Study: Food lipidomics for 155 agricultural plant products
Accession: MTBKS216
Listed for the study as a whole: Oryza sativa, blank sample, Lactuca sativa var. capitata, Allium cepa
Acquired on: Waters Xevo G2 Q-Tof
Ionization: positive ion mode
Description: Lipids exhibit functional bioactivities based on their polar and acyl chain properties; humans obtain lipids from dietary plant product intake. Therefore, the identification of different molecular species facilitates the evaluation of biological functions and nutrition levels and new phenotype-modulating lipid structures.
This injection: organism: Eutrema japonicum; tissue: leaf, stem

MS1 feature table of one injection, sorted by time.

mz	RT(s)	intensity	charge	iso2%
139.122	466	4.6e2	-	-
575.498	466	4.2e2	-	-
780.716	466	3.6e2	-	-
715.444	466	3.2e2	-	-
934.801	466	3.0e2	-	-
1578.106	466	2.9e2	-	-
996.815	468	1.3e3	-	-
784.590	468	4.7e2	-	-
757.565	468	3.4e2	-	-
818.725	469	9.2e2	-	-
129.103	469	4.3e2	-	-
948.784	469	3.6e2	-	-
887.782	471	9.6e2	-	-
599.505	471	3.4e2	-	-
191.177	471	3.1e2	-	-
885.765	472	1.0e3	-	-
171.149	472	4.2e2	-	-
163.150	472	3.4e2	-	-
769.694	473	1.0e3	-	-
772.610	473	7.6e2	-	-
751.623	473	5.8e2	-	-
147.930	474	6.8e2	-	-
693.445	474	6.4e2	1	-
806.722	474	5.8e2	-	-
795.719	474	4.9e2	-	-
128.108	474	4.7e2	-	-
715.432	474	3.6e2	-	-
1577.099	474	3.5e2	-	-
689.476	474	2.9e2	-	-
766.508	474	2.9e2	-	-
750.666	475	1.2e3	-	-
871.599	475	7.2e2	-	-
951.804	475	6.6e2	-	-
715.514	475	3.6e2	-	-
891.677	476	8.7e2	1	-
926.784	476	7.9e2	-	-
987.857	476	7.7e2	-	-
951.823	476	6.5e2	-	-
670.621	476	6.3e2	-	-
942.787	476	4.8e2	-	-
782.570	476	4.5e2	-	-
876.698	476	9.9e2	-	-
1000.867	476	7.7e2	-	-
949.790	476	7.1e2	-	-
988.843	476	5.9e2	-	-
779.549	476	3.0e2	-	-
853.734	476	2.9e2	-	-
170.128	477	9.4e2	-	-
927.816	477	5.8e2	-	-
946.818	477	4.8e2	-	-
945.819	477	4.3e2	-	-
794.727	478	1.2e3	-	-
968.806	478	9.0e2	-	-
925.783	479	1.1e3	-	-
671.620	479	5.2e2	-	-
954.829	479	3.8e2	-	-
987.613	479	2.9e2	-	-
917.695	480	1.2e3	1	-
1026.872	480	9.6e2	1	-
872.577	480	5.4e2	-	-
1014.869	480	4.5e2	-	-
713.490	480	4.4e2	-	-
147.927	480	3.7e2	-	-
716.516	481	9.1e2	-	-
952.805	481	1.1e3	-	-
900.796	481	9.1e2	-	-
971.795	481	8.2e2	1	-
768.709	481	2.9e2	-	-
821.749	482	9.9e2	1	-
795.714	482	4.7e2	-	-
953.838	482	4.6e2	-	-
167.033	482	3.3e2	-	-
714.502	483	1.2e3	1	-
1130.319	483	1.1e3	1	-
820.741	483	1.1e3	-	-
782.725	483	9.2e2	-	-
778.545	483	8.4e2	-	-
712.494	483	5.4e2	-	-
774.685	483	4.1e2	-	-
697.479	483	3.2e2	-	-
773.699	483	2.8e2	-	-
779.531	483	8.0e2	-	-
1128.318	483	7.5e2	1	-
605.612	483	6.2e2	-	-
756.559	483	4.4e2	-	-
672.631	483	4.2e2	-	-
861.763	483	4.0e2	-	-
952.855	483	3.7e2	-	-
701.665	484	1.1e3	-	-
910.773	484	7.5e2	-	-
728.652	484	6.5e2	1	-
966.815	485	1.3e3	-	-
604.602	485	7.8e2	-	-
171.147	486	5.5e2	-	-
728.665	486	5.4e2	-	-
155.118	486	4.0e2	-	-
427.373	486	3.9e2	-	-
111.090	486	3.1e2	-	-
199.168	486	2.8e2	-	-
667.598	486	1.0e3	-	-
